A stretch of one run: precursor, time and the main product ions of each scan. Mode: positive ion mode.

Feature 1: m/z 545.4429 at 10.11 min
strong (>30%): 193.0807 377.2567 543.3983 543.4357
medium (5-30%): 94.0101 135.0011 158.9577 217.0460 226.9532 271.3245 405.3356 433.3735 457.3041 460.4079 481.2925 528.4681 542.3720 542.4404 542.8405 542.8996 543.5105 543.8972

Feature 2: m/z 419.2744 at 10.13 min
strong (>30%): 417.2541 419.2758
medium (5-30%): 103.0095 119.0445 123.0384 148.9075 195.0978 205.0758 217.0456 219.1737 263.1639 265.1955 294.1403 303.2002 305.2171 330.2851 360.1925 373.3001 375.6843 403.2102 417.2144 417.3808

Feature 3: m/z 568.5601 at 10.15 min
strong (>30%): 226.9483 283.2560 284.2917 311.2908 568.5617
medium (5-30%): 80.8901 125.0955 158.9617 165.1636 187.1471 189.1427 228.9612 285.2917 301.1688 312.3238 313.3265 319.3266 375.2055 430.9144 495.3030 512.4496 515.8389

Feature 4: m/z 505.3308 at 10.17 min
strong (>30%): 505.3321
medium (5-30%): 175.1480 177.0867 180.1771 191.1405 226.9481 237.1169 277.1711 301.0940 307.2268 333.2686 335.2119 390.2194 432.3540 435.1479 502.3117 503.2852 503.3049 503.3221 503.3340 503.4089 503.5230

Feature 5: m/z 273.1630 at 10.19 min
strong (>30%): 46.9892 111.0404 134.0963 135.0013 187.1528 273.1599
medium (5-30%): 104.9946 125.0601 137.0999 142.1230 172.1319 173.0864 214.1262 223.8421 226.1589 249.8816 259.0794

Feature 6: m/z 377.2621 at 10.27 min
strong (>30%): 319.1864 375.2358
medium (5-30%): 121.0641 151.1139 163.1140 223.1017 231.0977 233.1081 253.1395 263.1741 276.1751 277.1385 291.1378 301.1871 303.1626 305.1377 309.1386 309.1631 318.2154 319.1420 320.1426 375.1930

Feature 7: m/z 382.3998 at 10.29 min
strong (>30%): 158.1516
medium (5-30%): 122.0316 123.0384 123.1157 129.1189 135.0776 149.0945 164.1474 172.1737 193.0886 215.0737 223.0537 249.1113 255.1252 258.2854 266.1395 293.1443 309.1540 350.2221 350.3748 380.1570 382.4039

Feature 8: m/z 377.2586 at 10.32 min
strong (>30%): 375.2331
medium (5-30%): 95.0860 136.1068 137.0931 151.0330 157.0602 166.0784 209.0714 237.0996 250.1021 251.1861 263.1545 265.1374 289.2084 290.1841 291.1511 310.1154 315.1938 316.1839 317.0977 317.2040 320.2252

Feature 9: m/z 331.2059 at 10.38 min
strong (>30%): 331.2068
medium (5-30%): 91.0540 123.0798 137.0557 150.1366 177.0259 186.1197 212.0170 215.0826 217.1073 218.8675 240.2645 259.1436 261.1114 268.2642 273.1007 273.1237 275.1603 300.1513 319.2988 329.1938 329.6743

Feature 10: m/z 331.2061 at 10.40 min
strong (>30%): 331.2082
medium (5-30%): 93.0512 98.0645 103.1306 117.0677 161.0912 177.0890 189.9592 191.0746 194.0879 206.9408 222.1772 255.1597 259.1685 293.1744 311.1037 311.1318 315.2034 329.1893 329.3230

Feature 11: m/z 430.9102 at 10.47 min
strong (>30%): 158.9612 226.9500 429.2494 429.2991
medium (5-30%): 101.0716 137.0932 177.0844 185.0192 193.0863 217.1047 219.1352 228.0400 245.1289 297.1182 329.2196 365.1701 373.2362 374.3168 412.2089 414.2683 427.2549 429.3311

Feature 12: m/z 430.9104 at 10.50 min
strong (>30%): 158.9931
medium (5-30%): 95.1019 121.1196 123.1345 126.0763 142.9150 199.9111 205.1316 210.8210 226.9918 233.1554 275.1824 287.2147 294.2982 321.3397 357.2916 373.2664 375.2884 387.3845 429.2665 429.3427 429.3732

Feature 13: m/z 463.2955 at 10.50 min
strong (>30%): 189.0281 201.1684 204.0582 237.1993 249.2274 275.1703 286.9517 293.1922 317.3096 325.2300 327.9279 347.3253 371.3233 377.3407 393.2795 402.3871 403.2700 404.4140 461.2955 461.3556 461.4021 461.4460

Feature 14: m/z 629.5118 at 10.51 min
strong (>30%): 158.9898 226.9938 285.0430 359.2411 429.3531 489.5100 515.5481 531.5770 541.4232 552.9800 559.5496 569.6016 626.5436 626.5760 626.6215 627.5263 627.6511 627.7238 629.5178
medium (5-30%): 321.1863 389.2359 571.5975

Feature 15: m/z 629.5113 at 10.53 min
strong (>30%): 213.0889 227.0328 598.6051 627.7593
medium (5-30%): 105.9402 247.2534 265.2068 265.2392 275.2588 285.1995 371.3410 404.3634 408.4085 410.4225 541.5672 569.6978 570.7010 593.0704 626.6788 627.5358 627.5885 627.8409

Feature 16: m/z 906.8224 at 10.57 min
strong (>30%): 227.0287 305.2831 363.0504 431.0659 494.7433 495.7441 496.7346 499.0765
medium (5-30%): 264.2266 295.2728 372.3286 379.0292 393.4191 399.3840 439.3918 464.3625 469.4381 477.8777 567.5650 615.5759 629.7825 823.9292

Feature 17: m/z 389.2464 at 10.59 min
strong (>30%): 177.1183 185.0193 189.0135 203.1813 229.1245 236.1802 237.1386 241.8919 247.1364 253.1240 259.1768 287.2928 305.1846 315.2426 321.2213 323.2077 331.2672 341.2719 344.3456 347.8041 387.2960 387.3601

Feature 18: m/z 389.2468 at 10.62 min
strong (>30%): 389.2512
medium (5-30%): 130.1548 137.1305 158.9619 172.1140 193.0752 195.0605 205.0791 223.0869 250.1779 263.8042 287.1477 291.1549 301.0145 304.2217 315.1588 325.2053 329.1763 329.2263 331.2009 344.7948 387.2375

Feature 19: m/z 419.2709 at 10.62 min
strong (>30%): 417.2542 417.3016 419.2717
medium (5-30%): 52.0477 109.0260 125.0626 171.0659 173.0501 187.0988 221.1114 234.9656 249.1824 333.2077 359.2576 371.2310 373.2548 388.0726 401.3011 403.2268 405.2757 417.1837 417.3697

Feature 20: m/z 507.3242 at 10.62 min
strong (>30%): 505.3353 507.3282
medium (5-30%): 117.0510 124.0430 137.0574 232.1004 249.1779 257.1134 270.3190 286.3018 319.2282 442.2692 447.2810 447.3357 475.1037 476.2844 490.5431 504.2970 504.4330 504.8787 505.4146 505.5106

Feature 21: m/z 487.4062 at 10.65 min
strong (>30%): 263.1634 485.3870 487.4044
medium (5-30%): 134.0384 139.0689 158.9587 165.0868 199.0943 207.0984 312.3688 315.1823 333.2609 359.2519 373.2288 374.2229 377.1587 389.1971 421.2514 422.6988 431.3399 445.3671 485.7505

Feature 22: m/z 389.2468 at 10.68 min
strong (>30%): 389.2496
medium (5-30%): 107.0850 114.0852 127.1497 132.0939 181.1273 184.8806 193.0856 203.0627 203.0967 207.1072 210.0766 221.1196 227.0815 233.1136 246.1170 251.1257 277.1359 294.1264 333.2017 373.2344 387.2346

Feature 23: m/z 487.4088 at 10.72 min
strong (>30%): 164.1351 213.1231 216.9209 217.0392 220.8896 223.0780 226.9515 331.2054 350.2677 400.3186 401.2924 417.2938 417.3760 425.3008 431.2663 432.3604 485.3584 485.3834 487.4143
medium (5-30%): 213.0127 275.1589 371.2849

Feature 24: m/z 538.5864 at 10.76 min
strong (>30%): 538.5901
medium (5-30%): 282.3156 286.3054 520.5836 536.5731
weak (<5%): 59.9834 97.0306 108.0904 138.0616 179.0945 223.0951 237.1819 278.2986 283.0703 283.3081 297.0829 379.2321 466.2803 496.2561 521.6055 535.3495 535.5540

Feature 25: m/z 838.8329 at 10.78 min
strong (>30%): 226.9462 294.9411 309.9983 339.2054 362.9222 430.9099 494.5598 495.5630 498.9040
medium (5-30%): 123.0865 123.1197 191.1155 227.9473 306.6712 385.2876 427.3552 471.1957 565.2124 614.5569 634.9055 641.4997 781.7418

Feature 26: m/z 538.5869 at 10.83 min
strong (>30%): 536.5760 538.5911
medium (5-30%): 282.3127 284.2928 286.3069 520.5772
weak (<5%): 158.9639 198.9906 221.2262 235.0900 265.1402 267.1469 283.3135 286.1023 296.3253 354.3648 428.3033 447.2544 473.8580 478.2397 501.2568 521.5572

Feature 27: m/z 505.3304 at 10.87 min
strong (>30%): 503.3572 505.3333
medium (5-30%): 194.0844 235.1334 244.0259 265.1400 270.2458 277.1842 291.2226 293.2118 371.1592 415.3446 430.1499 443.3267 445.3248 447.3547 501.0019 502.4573 503.2849 503.3052 503.4068 503.8125

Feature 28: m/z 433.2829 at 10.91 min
strong (>30%): 158.9622 373.2999 431.2751 431.3551 433.2802
medium (5-30%): 123.0825 133.0794 155.0684 177.0840 181.0818 210.1892 218.0583 235.1267 241.0971 249.1503 249.1803 261.1400 303.1810 305.2169 345.2464 387.2975 431.1972

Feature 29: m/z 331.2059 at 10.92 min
strong (>30%): 331.2068
medium (5-30%): 109.1025 132.0734 163.0759 181.0848 191.0721 194.0771 194.1132 196.1037 219.1412 229.1023 255.1155 257.1478 263.1121 265.1078 268.2606 273.1519 273.1760 274.1902 289.1199 315.1932 329.1838

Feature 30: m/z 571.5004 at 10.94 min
strong (>30%): 571.5024
medium (5-30%): 109.0961 158.9634 175.1476 198.1153 228.1923 289.0721 331.2183 339.2462 359.2253 361.2697 363.2806 470.0350 473.3895 502.2948 502.4019 505.3551 526.9456 568.5647 569.3731 569.4480 569.4849

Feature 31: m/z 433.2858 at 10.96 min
strong (>30%): 158.9637 261.1396 306.2152 364.1689 371.2770 373.2233 375.2140 431.2225 431.2653 431.3431 433.2809
medium (5-30%): 123.1176 151.0692 166.9409 223.0859 251.1236 276.1608 305.1712 321.1535 330.2555 402.9573 430.0386

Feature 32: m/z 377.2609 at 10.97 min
strong (>30%): 173.0417 319.1820 375.2373
medium (5-30%): 106.9450 107.0047 121.0978 123.0361 151.1429 166.0859 173.0208 177.0522 193.0775 216.0760 248.1540 249.1583 263.1476 305.1370 309.1308 317.1416 333.1886 375.2719 375.3215

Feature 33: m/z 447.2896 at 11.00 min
strong (>30%): 445.3527 447.2924
medium (5-30%): 107.9693 158.9646 194.0780 273.1696 279.1650 315.1557 323.2311 345.2019 349.2259 359.2595 380.2167 387.2861 390.3073 403.2594 419.2178 438.3065 440.2253 444.2770 445.2695 445.3318

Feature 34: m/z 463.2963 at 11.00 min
strong (>30%): 123.0411 461.2525 461.2826 461.3168 461.3688 463.2968
medium (5-30%): 137.0585 183.0619 191.0286 239.0873 274.1419 292.1342 303.2845 329.1010 373.3361 389.2605 393.2042 403.1994 405.1441 444.2434 460.3148 461.3289

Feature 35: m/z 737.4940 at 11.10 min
strong (>30%): 175.1317 226.9509 361.2122 400.1971 494.5539 734.4805
medium (5-30%): 108.0819 135.0009 158.9624 195.0947 221.1488 231.0604 261.1105 309.1792 377.2009 427.2158 429.2299 580.5619 603.3643 701.4359 735.4105 735.6181

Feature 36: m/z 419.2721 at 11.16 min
strong (>30%): 419.2730
medium (5-30%): 95.0828 123.0422 123.1150 155.0255 164.1057 172.1675 208.7622 249.1006 263.1553 319.1853 330.2038 333.2379 349.1483 359.2119 361.2631 416.4131 417.2066 417.2505 417.2862 417.3685 417.4009

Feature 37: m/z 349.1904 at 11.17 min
strong (>30%): 95.0893 165.0556 185.0909 193.0730 213.0052 293.1273 331.1891 332.2431 347.2064 349.1854
medium (5-30%): 109.1187 111.0817 122.0331 207.0604 219.0841 235.1652 263.1560 291.1289 291.1527 301.1469 333.3796 347.2434

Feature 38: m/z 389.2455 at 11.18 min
strong (>30%): 389.2450
medium (5-30%): 73.0995 111.0457 123.0508 165.0525 178.9866 188.9848 215.0836 219.1335 220.1600 221.1120 241.0426 249.1076 261.1089 285.1683 291.1212 323.1305 331.2097 333.2804 387.1980 387.2354 387.3277

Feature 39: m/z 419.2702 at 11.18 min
strong (>30%): 416.4321 417.2491 417.2860 419.2664
medium (5-30%): 106.9586 109.0705 123.0438 177.0914 219.0628 221.2008 231.1347 289.1447 313.1974 317.1372 319.2069 323.1413 331.1365 331.2343 359.2627 373.2277 401.2784 417.2132

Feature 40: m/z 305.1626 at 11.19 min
strong (>30%): 92.0473 133.0967 136.0683 157.8879 167.1430 179.0639 188.1409 201.0467 203.0781 205.1282 205.1710 212.2267 247.0809 247.1215 249.1437 288.2249 293.1112 305.1612 305.1667
medium (5-30%): 259.1316 262.1198

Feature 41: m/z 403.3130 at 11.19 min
strong (>30%): 153.0489 161.0927 174.1312 188.9854 193.0759 211.0858 217.1493 234.9905 247.0371 249.1846 255.1586 269.0642 291.1263 293.1350 313.1964 317.1230 321.2407 333.1387 349.1547 387.2611 401.2091 403.3152

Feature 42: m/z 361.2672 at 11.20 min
strong (>30%): 67.9806 94.9284 121.0665 121.1006 123.0776 158.9608 261.1454 263.1273 303.1284 305.1602 346.2724 355.8525 359.3679 361.2620
medium (5-30%): 90.9704 181.0838 193.8962 226.9518 233.1006 235.0891 303.1914 317.1740

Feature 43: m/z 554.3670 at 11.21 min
strong (>30%): 216.9203 226.9499 293.1261 492.5490 493.5545 551.2825 551.3485 552.3492 552.5890
medium (5-30%): 109.0980 237.0708 237.1137 311.0995 317.1740 430.3679 451.2690 467.7024 485.3896 494.5335 511.3358 524.8175 552.4475

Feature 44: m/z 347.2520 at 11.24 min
strong (>30%): 108.0798 123.0388 123.1154 123.1574 150.9322 151.0765 175.0712 219.0907 223.0888 233.1132 249.1006 259.1684 261.1427 273.1507 277.1506 286.2095 289.1374 291.1516 301.1720 328.2113 345.1665 345.2042

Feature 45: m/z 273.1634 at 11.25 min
strong (>30%): 273.1638
medium (5-30%): 121.0940 123.0754 135.1140 137.0923 144.0818 147.0981 176.1311 187.0921 199.1106 200.1314 225.1652 233.8335 254.1554

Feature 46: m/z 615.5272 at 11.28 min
strong (>30%): 613.3367 613.5099 613.5569 615.5190
medium (5-30%): 108.0883 191.1353 207.0956 211.1308 277.1819 285.1099 289.1231 344.1065 361.2694 362.9434 387.1974 501.4604 513.4389 527.4562 545.7054 553.4508 612.4988 613.4225

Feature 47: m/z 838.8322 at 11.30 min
strong (>30%): 226.9516 430.9123 494.5637 498.8983 566.8943 702.8569
medium (5-30%): 114.0878 303.1597 311.0001 330.1488 349.1812 362.9240 397.2189 403.9951 546.3544 554.7981 584.5142 634.8757 641.9279 721.9030 837.2117 838.8232

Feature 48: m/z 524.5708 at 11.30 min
strong (>30%): 522.5952 524.5767
medium (5-30%): 72.0222 103.0139 118.9733 123.0808 150.1078 153.0483 181.0852 240.2620 243.0924 263.1313 268.2870 282.3142 293.1659 386.2599 439.1694 481.2350 506.5261 521.5869 522.3289 522.4317

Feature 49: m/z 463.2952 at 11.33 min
strong (>30%): 121.0948 185.0922 193.0386 194.0831 209.1378 219.0238 235.1279 237.0994 237.1366 249.1746 319.1769 326.1031 333.2149 343.1667 349.1753 399.2916 403.2067 417.3242 460.3832 461.2837 461.3315 461.3694

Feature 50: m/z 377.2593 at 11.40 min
strong (>30%): 361.1560 375.2044 375.2426 375.2796
medium (5-30%): 121.0638 121.0879 147.1058 164.0682 175.0267 181.0844 191.0610 193.0837 203.0995 219.0936 220.1032 237.1114 263.8098 315.1454 319.1774 320.1909 331.1789 375.3107

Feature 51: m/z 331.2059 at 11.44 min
strong (>30%): 331.2074
medium (5-30%): 95.0855 99.0779 128.9532 135.0793 135.1186 143.1063 173.1326 185.1153 198.0700 201.0729 217.0328 229.1217 247.1162 261.1421 273.1578 285.1016 287.1592 292.1589 315.2096 329.1415 329.1862

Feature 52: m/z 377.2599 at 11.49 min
strong (>30%): 193.0798 375.2321 375.2404
medium (5-30%): 123.0444 146.0930 149.1107 165.0862 175.0311 205.1146 222.1171 235.1224 247.1317 263.1605 310.1344 317.1851 329.1881 335.2136 342.2578 359.2530 360.1980 360.2698 362.3127

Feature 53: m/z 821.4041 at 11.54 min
strong (>30%): 685.4327 686.4343
medium (5-30%): 130.1566 157.1039 162.0907 163.1181 226.9482 227.9516 249.2115 260.1404 341.1223 358.2078 449.2388 479.3106 489.4380 498.8949 679.5704 687.4365 688.4334 702.8448 818.5671 819.6014

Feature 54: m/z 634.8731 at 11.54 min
strong (>30%): 226.9484
medium (5-30%): 101.0573 138.1387 158.9626 178.0917 274.2624 278.0893 279.1425 283.2543 289.2449 304.1917 305.0811 305.1993 362.9285 447.2456 511.3237 550.3739 573.4289 598.3787 631.4984 633.2538 633.3441

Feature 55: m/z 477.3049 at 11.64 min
strong (>30%): 120.0950 131.8372 221.1139 249.1759 259.1516 370.2968 387.2997 389.2247 392.2407 417.2490 441.2533 474.3088 474.3869 475.2207 475.2544 475.3292 475.3872 477.3055
medium (5-30%): 109.0604 151.0687 205.1260 271.0799

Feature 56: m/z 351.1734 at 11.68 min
strong (>30%): 95.1113 123.0783 145.1093 196.1068 291.1546 293.1302 293.1566 349.1883
medium (5-30%): 163.0783 177.0869 179.1029 205.0818 209.0772 212.1360 236.1353 251.1388 261.1823 285.1441 291.1172 292.1641 308.1872 331.1795

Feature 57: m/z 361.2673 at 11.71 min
strong (>30%): 158.9608
medium (5-30%): 105.0681 124.0717 175.0401 179.0736 179.1015 180.9803 200.0987 207.0961 221.0815 223.1015 249.1838 254.9220 281.1219 289.1373 303.1554 305.1652 306.1047 312.7920 331.1794 343.1664 359.2493

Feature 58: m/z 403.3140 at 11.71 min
strong (>30%): 163.1113 175.1455 203.1027 205.0817 207.0617 209.0800 221.1407 231.0975 237.1088 271.0587 297.1864 317.2156 332.2116 334.1635 345.1825 345.2343 349.1877 359.2249 385.1973 387.2452 401.3000 403.3130

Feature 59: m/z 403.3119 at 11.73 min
strong (>30%): 54.0698 101.9295 111.0403 123.0405 137.0905 177.0865 203.0796 229.1075 264.2076 265.1038 265.1433 291.2287 306.8080 319.2200 331.2115 334.1738 343.2271 345.1747 345.1999 401.2216 401.2709 401.3058

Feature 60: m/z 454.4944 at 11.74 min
strong (>30%): 454.4964
medium (5-30%): 140.1414 214.2570 226.2495 226.9495 239.0616 240.2756 241.8361 244.1195 254.2854 258.2744 259.2809 268.2996 277.2239 310.3111 319.2307 321.1361 323.1795 329.2186 364.3858 436.4953 452.2985

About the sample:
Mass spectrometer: maXis
Setting: coral reef ARMS plate
Title: Indonesian Coral Reef ARMS
Keywords: SILAC, Yeast
MassIVE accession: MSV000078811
